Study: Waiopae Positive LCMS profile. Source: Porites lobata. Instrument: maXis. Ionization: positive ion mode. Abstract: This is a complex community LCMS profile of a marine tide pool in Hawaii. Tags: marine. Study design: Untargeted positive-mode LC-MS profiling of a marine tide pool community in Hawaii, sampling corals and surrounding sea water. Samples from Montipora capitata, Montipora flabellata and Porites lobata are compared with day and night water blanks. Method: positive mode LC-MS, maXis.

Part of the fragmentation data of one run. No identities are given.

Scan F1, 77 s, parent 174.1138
<peaks>
84.9583 -- 16
88.9782 -- 4
101.0630 -- 16
103.0758 -- 9
105.0005 -- 22
110.0098 -- 28
128.0204 -- 42
131.9268 -- 14
132.9290 -- 8
134.0179 -- 7
138.9845 -- 12
142.0391 -- 15
142.9363 -- 15
146.0316 -- 26
146.9362 -- 7
147.0350 -- 18
148.0228 -- 20
148.9654 -- 10
149.9352 -- 14
151.9335 -- 10
154.9680 -- 7
155.0323 -- 13
156.0192 -- 11
157.9775 -- 12
157.9972 -- 16
165.0169 -- 16
174.1149 -- 100
</peaks>

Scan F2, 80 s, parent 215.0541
<peaks>
99.1255 -- 12
104.9599 -- 9
116.0695 -- 7
125.9843 -- 9
133.9283 -- 25
140.0344 -- 8
141.1685 -- 1
144.0606 -- 6
149.9427 -- 10
166.8021 -- 4
173.1636 -- 19
187.1184 -- 8
189.8345 -- 1
189.9961 -- 1
204.0861 -- 3
215.0543 -- 100
</peaks>

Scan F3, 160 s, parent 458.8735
<peaks>
85.0298 -- 100
87.0568 -- 27
101.0750 -- 34
120.0740 -- 27
129.1056 -- 27
130.0812 -- 30
145.0431 -- 27
157.0991 -- 35
171.1052 -- 33
173.1321 -- 31
184.0655 -- 27
187.1101 -- 36
189.0107 -- 32
199.1313 -- 26
222.0299 -- 30
231.0496 -- 30
243.0615 -- 27
298.0742 -- 41
314.0569 -- 33
316.7937 -- 36
338.0984 -- 27
400.0877 -- 43
414.8898 -- 28
419.1492 -- 31
422.3876 -- 28
443.2262 -- 30
456.9820 -- 41
457.2014 -- 30
</peaks>

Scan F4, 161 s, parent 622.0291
<peaks>
126.0914 -- 22
212.1142 -- 23
215.0957 -- 23
220.9203 -- 32
226.9245 -- 29
235.1051 -- 24
245.9395 -- 23
248.9808 -- 22
253.0383 -- 22
253.0731 -- 21
269.9323 -- 23
285.9516 -- 23
290.9326 -- 23
310.9357 -- 28
310.9883 -- 24
329.9764 -- 22
367.9757 -- 22
369.1285 -- 30
393.9757 -- 24
415.2260 -- 23
446.3419 -- 22
478.9690 -- 23
487.1586 -- 26
528.4071 -- 25
540.0233 -- 26
558.0143 -- 35
620.3121 -- 22
622.0326 -- 100
</peaks>

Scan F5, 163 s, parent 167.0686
<peaks>
84.9572 -- 37
111.0113 -- 7
117.0903 -- 76
121.0652 -- 36
124.0877 -- 16
125.9854 -- 46
136.0397 -- 51
141.1306 -- 81
143.9946 -- 100
144.9689 -- 7
149.0042 -- 45
162.0035 -- 78
167.0682 -- 97
</peaks>

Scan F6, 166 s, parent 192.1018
<peaks>
105.9604 -- 3
108.9013 -- 19
129.9611 -- 18
145.9594 -- 9
146.9797 -- 12
149.0893 -- 14
150.9695 -- 17
153.0533 -- 8
153.8069 -- 5
155.9623 -- 7
167.9443 -- 9
167.9778 -- 9
170.0536 -- 10
170.1158 -- 11
170.9883 -- 15
172.9805 -- 11
173.0092 -- 6
174.0885 -- 13
177.2218 -- 13
192.1031 -- 100
</peaks>

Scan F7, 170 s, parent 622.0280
<peaks>
187.1236 -- 17
213.1259 -- 16
228.1083 -- 17
244.9249 -- 13
250.9139 -- 13
269.9256 -- 16
276.9286 -- 17
278.1178 -- 13
285.9581 -- 32
309.9615 -- 15
330.0303 -- 13
351.9623 -- 14
352.1563 -- 19
352.9478 -- 14
374.7151 -- 13
378.1640 -- 15
387.2035 -- 19
422.7184 -- 13
435.1296 -- 15
456.2424 -- 17
456.9307 -- 23
489.5222 -- 13
507.3266 -- 13
530.7998 -- 16
564.1347 -- 18
582.2618 -- 17
603.7008 -- 19
622.0266 -- 100
</peaks>

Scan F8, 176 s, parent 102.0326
<peaks>
78.9224 -- 14
79.0172 -- 65
88.0216 -- 100
91.0269 -- 24
96.8834 -- 8
97.0295 -- 17
100.0004 -- 11
100.0144 -- 12
</peaks>

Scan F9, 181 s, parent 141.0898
<peaks>
81.0701 -- 28
97.9706 -- 39
98.9789 -- 16
104.0065 -- 4
116.0341 -- 22
116.9698 -- 36
118.0562 -- 40
118.9957 -- 12
120.0609 -- 32
122.0187 -- 17
124.0212 -- 35
127.9964 -- 17
137.0503 -- 30
141.0882 -- 100
</peaks>

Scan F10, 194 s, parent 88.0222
<peaks>
86.0043 -- 100
</peaks>

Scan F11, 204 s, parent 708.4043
<peaks>
185.1516 -- 69
197.0967 -- 55
225.1002 -- 61
234.1458 -- 66
239.1129 -- 57
277.1010 -- 58
299.1016 -- 73
318.9740 -- 70
321.1332 -- 61
328.1622 -- 60
348.1643 -- 64
353.1947 -- 93
390.0614 -- 57
406.1559 -- 58
408.2142 -- 57
432.1406 -- 69
432.8105 -- 76
440.0964 -- 76
444.7220 -- 60
452.2382 -- 60
504.2773 -- 58
569.6600 -- 70
583.0735 -- 75
584.5677 -- 78
586.6271 -- 78
690.4254 -- 64
694.6428 -- 70
706.0718 -- 100
</peaks>

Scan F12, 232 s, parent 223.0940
<peaks>
85.0684 -- 43
113.9617 -- 28
135.0722 -- 4
140.9065 -- 24
141.9576 -- 31
142.9579 -- 24
142.9746 -- 31
154.9881 -- 24
159.1145 -- 24
172.1213 -- 25
177.0764 -- 35
179.1037 -- 22
179.1436 -- 30
180.9525 -- 36
181.9784 -- 31
182.0696 -- 27
182.9775 -- 17
183.9228 -- 21
184.0091 -- 42
188.9481 -- 21
198.9605 -- 34
200.1036 -- 44
205.1387 -- 17
206.2052 -- 17
212.1087 -- 31
213.0770 -- 28
223.0975 -- 100
</peaks>

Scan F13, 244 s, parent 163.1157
<peaks>
83.0865 -- 52
109.0113 -- 57
109.0259 -- 26
125.0309 -- 35
125.9018 -- 5
130.0518 -- 41
131.0551 -- 33
137.0528 -- 10
140.0567 -- 71
140.1003 -- 41
141.1685 -- 14
142.8651 -- 28
143.0723 -- 34
143.9557 -- 35
145.1055 -- 27
149.0675 -- 47
151.0648 -- 19
160.0764 -- 39
163.1158 -- 100
</peaks>

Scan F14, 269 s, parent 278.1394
<peaks>
96.0846 -- 28
105.0680 -- 100
118.0044 -- 25
153.0705 -- 31
167.1053 -- 13
168.9895 -- 26
173.0694 -- 29
177.1318 -- 20
200.1175 -- 35
207.0338 -- 42
213.1261 -- 43
215.1104 -- 42
216.1264 -- 21
218.1217 -- 31
228.1003 -- 31
236.9258 -- 22
237.1554 -- 32
246.1094 -- 93
247.1083 -- 27
248.1176 -- 43
249.0876 -- 21
251.1442 -- 23
253.0795 -- 27
254.0452 -- 34
259.0996 -- 42
263.1609 -- 27
276.1420 -- 22
278.1401 -- 36
</peaks>

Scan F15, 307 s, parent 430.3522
<peaks>
85.0267 -- 6
143.0837 -- 5
144.1154 -- 6
164.1598 -- 4
170.0353 -- 4
196.8455 -- 5
197.0045 -- 4
198.9938 -- 4
225.0622 -- 6
230.0442 -- 7
251.2354 -- 5
255.1523 -- 4
267.1301 -- 4
283.1877 -- 5
284.9102 -- 5
292.0969 -- 4
311.2336 -- 7
319.1479 -- 5
330.1642 -- 4
330.8039 -- 7
344.8618 -- 4
345.4278 -- 5
352.9853 -- 5
353.2670 -- 12
356.0439 -- 5
368.9871 -- 6
419.1531 -- 5
430.3527 -- 100
</peaks>

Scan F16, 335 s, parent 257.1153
<peaks>
103.0757 -- 34
111.0825 -- 44
128.0706 -- 34
135.0834 -- 18
145.0550 -- 25
149.1207 -- 23
159.1091 -- 34
161.0184 -- 37
163.1219 -- 31
170.0559 -- 29
175.9664 -- 21
180.8210 -- 5
183.1385 -- 20
194.2234 -- 5
216.9718 -- 24
217.0333 -- 40
225.2590 -- 5
234.0634 -- 14
240.0668 -- 30
240.2301 -- 31
257.1154 -- 100
</peaks>

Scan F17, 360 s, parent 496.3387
<peaks>
104.1068 -- 24
104.1288 -- 12
105.0699 -- 12
145.0815 -- 9
184.0737 -- 65
185.0844 -- 11
235.1052 -- 14
237.1094 -- 10
257.1094 -- 11
259.1328 -- 15
260.1293 -- 25
261.1295 -- 9
264.1650 -- 8
277.1440 -- 8
320.1683 -- 11
325.1579 -- 7
335.2126 -- 10
372.9049 -- 8
375.0543 -- 8
411.1602 -- 9
421.2035 -- 7
425.1752 -- 8
456.7909 -- 7
478.3278 -- 8
478.3388 -- 9
481.3175 -- 8
491.6013 -- 8
496.3420 -- 100
</peaks>

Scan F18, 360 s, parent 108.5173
<peaks>
86.9993 -- 47
96.0086 -- 88
98.0169 -- 100
98.9652 -- 41
</peaks>

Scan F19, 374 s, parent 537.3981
<peaks>
102.0670 -- 46
111.0239 -- 43
189.9796 -- 36
212.8417 -- 36
218.1393 -- 38
264.1973 -- 25
281.0904 -- 25
292.1650 -- 38
302.1492 -- 11
310.2454 -- 25
336.2218 -- 26
367.1676 -- 12
404.0828 -- 29
414.2624 -- 38
443.1927 -- 17
447.8765 -- 24
475.9452 -- 25
477.2822 -- 39
479.2738 -- 41
487.9577 -- 23
504.1389 -- 51
511.5276 -- 18
518.3951 -- 20
518.4947 -- 23
527.3428 -- 20
535.1075 -- 28
535.2256 -- 34
537.3927 -- 100
</peaks>

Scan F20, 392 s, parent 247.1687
<peaks>
124.0875 -- 100
124.1277 -- 6
125.0910 -- 16
125.1481 -- 7
165.1186 -- 18
189.1065 -- 11
190.1250 -- 14
196.1377 -- 13
204.9108 -- 10
205.1357 -- 22
206.1393 -- 21
207.1475 -- 17
213.8583 -- 5
216.2756 -- 3
221.1451 -- 9
223.8143 -- 6
224.9223 -- 4
</peaks>

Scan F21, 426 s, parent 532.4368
<peaks>
89.0084 -- 61
108.0863 -- 61
115.0213 -- 59
115.0746 -- 45
137.1111 -- 42
143.0166 -- 100
144.0203 -- 33
146.1158 -- 24
175.1305 -- 33
177.1293 -- 39
204.1489 -- 24
209.9741 -- 24
215.1457 -- 24
240.9246 -- 24
247.1586 -- 26
261.1620 -- 29
262.2428 -- 26
271.9358 -- 31
285.9924 -- 40
329.2175 -- 69
330.2190 -- 32
370.2493 -- 36
400.0724 -- 25
443.2102 -- 50
488.0639 -- 31
515.4309 -- 58
516.4177 -- 31
529.4232 -- 25
</peaks>

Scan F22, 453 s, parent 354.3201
<peaks>
77.0044 -- 18
95.0487 -- 16
98.1008 -- 15
99.0637 -- 21
101.0432 -- 28
113.0741 -- 19
122.0630 -- 20
129.0674 -- 18
131.0872 -- 18
135.0814 -- 14
142.9485 -- 20
145.1176 -- 40
147.0957 -- 19
165.1169 -- 15
165.1348 -- 13
229.1017 -- 15
230.1442 -- 20
248.9970 -- 13
251.2612 -- 16
254.8353 -- 16
280.8609 -- 17
295.2802 -- 18
313.2913 -- 28
314.2936 -- 17
331.3028 -- 41
332.3099 -- 17
349.3211 -- 19
354.3204 -- 100
</peaks>

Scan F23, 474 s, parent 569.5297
<peaks>
105.0668 -- 28
145.1130 -- 35
163.0666 -- 24
210.1126 -- 35
234.1463 -- 22
271.2413 -- 35
276.1723 -- 28
301.2899 -- 34
313.2935 -- 25
317.2433 -- 29
318.2614 -- 28
327.2091 -- 32
329.3238 -- 22
332.3074 -- 38
336.2190 -- 30
349.0858 -- 35
371.2259 -- 34
410.1860 -- 52
431.2493 -- 22
487.3310 -- 25
519.5287 -- 28
535.1671 -- 25
539.9015 -- 31
566.6235 -- 24
566.6992 -- 53
567.4687 -- 26
567.4994 -- 33
569.5302 -- 100
</peaks>

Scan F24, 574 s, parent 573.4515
<peaks>
104.9987 -- 18
123.0050 -- 29
166.0995 -- 17
257.1641 -- 22
264.1881 -- 21
278.1749 -- 19
307.1472 -- 16
324.1302 -- 32
334.1765 -- 24
337.6860 -- 22
345.2166 -- 44
395.2906 -- 26
416.1877 -- 20
437.2113 -- 21
495.4009 -- 19
530.3891 -- 20
531.4106 -- 100
532.5160 -- 16
533.0117 -- 17
535.4152 -- 17
535.5486 -- 17
540.3772 -- 22
541.4639 -- 25
546.4213 -- 29
553.5135 -- 16
569.8129 -- 17
571.3661 -- 20
573.4518 -- 49
</peaks>

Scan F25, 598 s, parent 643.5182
<peaks>
93.0683 -- 4
94.0704 -- 4
95.0861 -- 7
113.1334 -- 4
126.0284 -- 4
138.0442 -- 5
177.1640 -- 4
256.2676 -- 6
262.2524 -- 37
263.2599 -- 5
280.2666 -- 20
281.2623 -- 8
332.2898 -- 4
393.2971 -- 4
470.5051 -- 4
500.4846 -- 54
501.4872 -- 20
518.4933 -- 100
519.3838 -- 4
519.4975 -- 49
520.4980 -- 8
521.5010 -- 4
601.4626 -- 4
625.5059 -- 25
626.5096 -- 8
627.5259 -- 5
628.5253 -- 4
643.5161 -- 23
</peaks>
